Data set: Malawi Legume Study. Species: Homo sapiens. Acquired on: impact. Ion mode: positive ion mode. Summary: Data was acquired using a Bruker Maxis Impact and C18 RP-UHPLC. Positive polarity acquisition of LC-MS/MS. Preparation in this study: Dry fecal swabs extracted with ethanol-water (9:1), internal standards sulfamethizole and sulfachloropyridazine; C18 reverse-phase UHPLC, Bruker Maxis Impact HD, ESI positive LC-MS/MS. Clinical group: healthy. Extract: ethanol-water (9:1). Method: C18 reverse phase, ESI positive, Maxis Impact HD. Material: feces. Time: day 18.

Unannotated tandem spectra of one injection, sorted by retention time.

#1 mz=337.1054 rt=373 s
[83.0846|52,95.0880|44,100.0781|34,144.9308|65,153.0524|26,166.1467|50,247.8720|32,259.0478|24,263.1015|26,263.1974|30,272.0726|32,284.0615|26,287.1185|70,293.1448|44,294.1747|26,296.2520|27,297.6756|41,298.1707|73,303.0258|41,316.1693|37,316.2272|27,317.0891|49,324.1220|46,335.2108|55,337.1037|999]

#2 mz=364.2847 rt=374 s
[90.9792|96,145.0565|89,159.0267|55,163.1548|69,183.1344|93,216.0768|117,216.9776|55,255.0958|100,265.1568|79,276.8054|113,335.2619|69,339.0672|65,343.1318|96,346.1393|100,353.6859|62,359.2256|65,362.1927|58,364.2865|999]

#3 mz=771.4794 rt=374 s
[140.9949|685,174.0496|713,199.0909|713,217.1215|770,218.9441|571,242.2915|770,243.1135|656,248.9697|656,250.9245|713,291.2409|628,297.0868|571,299.1476|913,301.1371|571,318.9430|628,334.9401|770,341.0099|571,355.1122|571,367.0324|799,378.9548|999,437.3634|713,477.7964|828,493.2737|685,520.0905|685,522.2686|713,545.2681|913,561.2783|770,569.0290|599,577.5082|913,578.5486|571,608.9922|685,676.5444|628,685.3621|656,689.9909|770,758.0177|713,764.3704|599,768.7565|970]

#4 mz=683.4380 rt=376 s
[95.0843|36,117.0540|21,142.0572|25,171.0648|25,199.0960|24,200.1071|23,217.0994|24,227.1255|21,230.1187|22,249.0620|47,254.1329|26,259.9233|23,279.2393|19,350.1743|23,356.9034|21,358.9644|24,393.1627|20,436.0905|20,437.2274|26,472.3308|23,498.1934|27,507.3258|35,520.2584|22,521.0690|22,540.9844|26,545.4561|20,588.9998|24,597.3154|21,597.3517|20,625.3455|23,650.0472|25,651.5421|34,679.8900|38,681.8615|41,681.9267|30,683.4419|999]

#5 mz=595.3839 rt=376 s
[119.0670|10,121.0636|12,126.9409|11,163.0294|15,171.0701|30,180.1041|36,200.1138|11,203.0244|10,248.0899|15,259.1163|14,261.1035|12,262.9314|11,279.2337|11,285.1873|15,287.1383|11,297.1238|10,300.1410|10,301.1279|13,302.1291|13,302.1562|34,314.3002|11,334.1856|14,420.2390|10,453.1797|11,468.1578|11,471.0861|13,479.3040|10,490.9521|10,509.2682|17,529.2160|15,553.9936|12,557.2739|10,564.0150|11,579.4620|11,592.5255|12,595.3845|999]

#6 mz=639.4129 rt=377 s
[109.1014|35,162.9487|28,175.0007|34,186.0942|35,203.0072|46,247.1157|32,258.8779|38,268.9242|40,303.1394|37,307.2419|49,313.2134|34,319.1646|32,337.2106|30,353.2324|52,354.0757|50,371.2573|35,397.4247|62,405.1655|47,426.3326|35,426.9528|37,436.2665|30,459.4022|50,460.4350|34,507.0013|32,513.2722|30,521.2434|52,579.2910|35,586.0573|30,597.9973|30,600.1737|30,603.1820|31,606.0247|44,623.9396|55,637.2228|32,637.3827|37,639.4102|999]

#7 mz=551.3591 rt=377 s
[89.0656|15,90.9778|17,133.0807|14,137.0060|36,161.0984|15,184.1043|14,191.0132|15,197.0629|15,200.1027|18,215.0829|17,227.1305|22,228.0355|14,250.9871|16,276.1298|15,278.0656|15,315.1625|16,331.1768|17,337.9849|19,349.7602|15,363.0150|15,386.3680|14,409.4775|17,422.2778|14,442.0228|19,461.2916|27,465.1044|17,470.2022|18,484.9875|15,510.1083|18,516.3132|15,521.1437|15,522.1553|17,546.2399|19,549.3135|24,549.4100|22,551.3572|999]

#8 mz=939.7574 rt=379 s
[321.2124|80,339.2213|406,340.2252|70,345.2407|64,357.2321|416,358.2367|95,375.2430|216,376.2442|48,639.4896|999,640.4918|370,641.4955|80,642.4971|20]

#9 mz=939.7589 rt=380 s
[321.2104|95,339.2230|450,340.2291|98,345.2367|41,357.2325|540,358.2340|58,375.2419|185,376.2489|70,639.3040|20,639.4894|999,640.4943|341,641.4946|107,642.4973|28]

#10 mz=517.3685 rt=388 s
[86.0951|83,142.0880|87,162.9992|83,172.9490|67,184.0721|276,185.0839|70,233.9275|100,241.1918|120,257.1023|73,343.2261|77,343.2828|87,347.2150|100,360.2339|70,374.2236|70,395.3135|80,405.2827|110,423.1982|73,423.2524|57,425.7209|113,457.0112|60,457.1711|73,459.1476|83,475.1554|77,485.1228|57,496.0988|73,500.3609|53,511.2710|53,514.3338|97,517.3757|999]

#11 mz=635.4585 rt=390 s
[109.1017|46,140.9844|41,172.9435|51,193.0734|30,223.0022|33,227.1309|36,253.0940|45,299.1849|32,321.2413|215,322.2097|33,333.0977|33,337.1110|171,337.2058|260,338.1204|64,355.2153|999,355.2961|39,356.2260|193,357.2280|60,357.2572|39,373.2286|961,374.2289|321,378.2318|32,396.2433|35,399.2210|35,454.4480|33,455.0482|41,470.1936|44,486.3399|65,495.8491|41,535.2896|32,554.9405|36,594.0092|46,603.2874|36,632.3911|48,633.3644|46,635.4553|752]

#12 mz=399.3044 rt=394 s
[85.0283|396,107.0557|362,115.9540|396,117.0375|465,121.0647|327,128.0419|293,182.1141|362,183.2139|344,189.9645|293,192.8893|431,192.9372|379,219.2072|362,229.0779|379,239.1064|413,287.1572|620,295.9903|586,299.1495|379,313.2997|396,317.1548|551,340.2118|482,341.2725|344,344.1862|276,356.2728|344,373.0161|362,374.2242|500,375.2059|758,381.2239|379,383.1714|293,385.8622|482,385.8928|276,392.3477|362,397.2934|999]

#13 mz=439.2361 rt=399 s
[82.9447|149,116.0672|81,147.0787|75,149.1013|93,155.0102|268,168.1101|84,197.0900|106,229.0501|230,230.0140|68,237.9044|103,255.2157|78,257.2049|65,299.2584|65,301.1241|81,306.8061|81,306.8948|93,319.1870|168,321.2322|90,336.3127|65,336.8722|68,337.1163|81,337.2072|999,338.2187|193,344.9295|84,355.2166|202,356.2188|78,357.2018|96,389.7865|65,393.2355|299,394.2428|205,398.8282|75,411.2519|84,421.2093|65,425.3297|87,437.2241|65,439.2362|501]

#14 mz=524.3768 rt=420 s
[86.0953|58,98.9866|47,100.9927|63,104.1086|489,107.0874|82,120.0696|58,124.9990|124,135.0009|79,140.0525|87,150.9010|116,166.1020|63,172.0990|74,184.0731|999,199.0397|45,240.1262|108,260.0535|58,287.8553|105,289.1738|89,294.1813|53,337.2792|50,339.2885|47,341.3102|195,342.2219|55,369.2026|55,404.0874|55,421.2756|124,422.2917|47,430.0883|68,455.1091|55,455.3139|47,499.1735|87,506.3716|108,509.3150|63,521.3148|50,522.6031|58,524.3740|954]

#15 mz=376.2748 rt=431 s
[95.0840|193,102.9705|102,135.1184|66,137.1302|66,151.0304|117,166.9928|77,167.0309|128,183.0728|95,219.2102|62,223.0510|241,264.9247|62,265.2508|80,283.2597|77,319.1957|87,321.2229|106,334.9669|73,335.1352|98,335.1693|62,337.2037|135,339.2232|372,339.2728|109,340.2251|91,340.2912|62,352.0007|62,357.2269|139,357.3019|128,376.2749|999]

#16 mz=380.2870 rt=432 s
[82.9432|144,116.0684|192,125.0009|168,154.0890|184,173.9774|192,174.0887|160,176.0208|176,185.0092|232,216.1900|208,289.0258|168,321.2274|192,323.1796|192,331.2207|144,338.2107|208,339.2227|224,343.1096|184,343.2266|192,355.2147|128,378.2906|136,378.3389|168,380.2870|999]

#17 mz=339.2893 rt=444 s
[83.0853|38,103.0755|54,129.0691|54,170.1197|42,192.9412|32,196.0795|68,202.8967|50,267.0769|64,269.0987|32,272.0932|42,303.3023|58,309.8706|40,326.8695|60,333.6854|32,336.6520|38,337.1095|645,337.2254|62,339.2859|999]

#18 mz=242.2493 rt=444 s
[112.0496|52,242.2486|999]

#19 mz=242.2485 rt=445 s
[82.9436|58,84.0756|78,85.1013|146,169.0674|108,176.1061|98,184.8895|95,211.0049|98,242.2505|999]

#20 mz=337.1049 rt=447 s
[80.9496|36,184.8867|31,204.8908|20,225.0959|19,257.2398|23,294.2374|37,303.2373|52,303.7090|35,308.9074|18,313.1978|65,314.1793|27,331.1771|22,331.2157|123,333.2321|45,335.2202|23,337.1085|999]

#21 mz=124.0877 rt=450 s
[96.0556|64,124.0871|999]

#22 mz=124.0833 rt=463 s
[74.9389|533,107.0608|399,116.9735|999]

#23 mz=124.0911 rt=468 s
[107.0558|681,109.0639|727,115.9641|999]

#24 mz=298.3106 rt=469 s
[116.1077|56,125.1288|86,135.9714|43,183.1369|45,186.1764|58,189.1031|49,252.2114|43,252.8744|34,256.2651|189,257.2483|49,269.9256|36,280.2749|71,298.3147|999]

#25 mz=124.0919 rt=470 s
[83.0582|999,101.9499|606,115.9425|678,116.9693|856]

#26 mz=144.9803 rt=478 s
[85.0413|97,117.9747|103,121.9647|999,129.0266|77,144.9809|143]

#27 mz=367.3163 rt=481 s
[137.1707|72,184.8870|181,185.1750|92,191.1067|68,195.0644|82,201.8621|72,214.1211|110,225.0634|58,236.1816|137,251.1752|82,348.9857|106,349.2992|99,365.1021|65,365.1337|171,365.1911|79,367.3150|999]

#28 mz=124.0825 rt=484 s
[83.0621|28,84.0532|45,99.9282|20,124.0860|999]

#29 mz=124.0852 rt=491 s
[83.0580|23,116.9723|54,124.0866|999]

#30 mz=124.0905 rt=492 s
[105.9537|15,108.0648|21,124.0865|999]

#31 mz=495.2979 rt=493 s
[90.9791|25,155.0057|23,184.0713|22,192.9838|19,193.0026|23,199.9910|25,211.0558|21,242.8506|23,259.8051|37,283.2683|25,302.8255|52,312.8274|29,353.9057|17,357.1497|23,391.2513|34,393.2365|24,429.2809|25,446.8107|20,495.3009|999]

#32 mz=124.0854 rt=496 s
[83.0614|16,124.0869|999]

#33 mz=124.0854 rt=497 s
[83.0615|17,94.9161|17,95.9492|15,116.9724|42,124.0863|999]

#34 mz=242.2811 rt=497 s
[90.9798|999,107.9646|757,132.9648|545,137.0570|727,164.1443|848,168.0195|484,184.8881|787,197.1971|515,197.9857|484,201.9727|636,229.1807|636]

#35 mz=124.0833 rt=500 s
[83.0613|24,116.9748|10,124.0870|999]

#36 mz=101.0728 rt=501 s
[98.0060|129,101.0707|999]

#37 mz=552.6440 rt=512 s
[80.9482|39,90.9732|35,109.1020|33,115.9645|27,135.1101|39,186.1263|29,190.8948|42,198.9781|33,207.1212|26,213.1062|24,216.9195|49,244.1669|44,248.1752|44,280.2639|26,285.8126|29,295.2799|33,298.3463|112,321.2024|44,342.7283|31,342.7756|26,369.3426|24,384.0106|27,384.7289|35,386.9575|33,398.9451|27,413.3018|39,419.9425|24,422.7789|23,447.7147|32,486.7132|29,491.5970|37,519.4947|51,550.3773|24,550.5858|145,550.6299|999,550.7050|28]

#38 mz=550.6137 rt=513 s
[90.9768|231,142.9422|248,146.0895|157,182.8892|198,183.1748|157,184.8771|182,190.9025|198,202.0397|182,215.1454|272,224.1337|182,269.8608|231,278.9752|165,280.2243|182,284.8214|173,295.8711|149,298.3465|999,300.3730|157,330.0903|173,337.0569|157,340.7768|248,350.3220|272,354.9061|157,370.7956|206,382.7548|157,384.7136|157,438.7498|198,461.7120|190,462.6967|182,485.6836|157,504.6933|190,508.5004|165,510.1821|182,512.2560|190,546.9304|157,547.3611|297,547.4856|157]

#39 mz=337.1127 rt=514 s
[88.9272|692,139.1094|807,218.8718|884,218.9043|653,233.9896|730,240.2333|999,245.1548|730,258.8588|922,263.9887|845,284.8077|768,319.2394|807,333.8900|845]

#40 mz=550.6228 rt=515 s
[80.9359|559,158.9655|339,184.8904|457,185.0482|474,190.9039|390,203.1388|322,215.1420|491,218.9215|457,221.1313|423,258.9100|355,282.2704|339,284.8105|592,288.8529|440,293.9062|745,298.3441|915,323.7896|592,332.8125|355,335.8194|355,342.8009|390,343.1350|525,349.2478|339,402.7525|999,409.7948|457,446.7229|525,496.1586|322,524.4165|339,534.6854|423,547.2654|372,547.4896|525,547.8693|407,548.0121|339,548.3084|407,548.3376|355,549.1052|355]
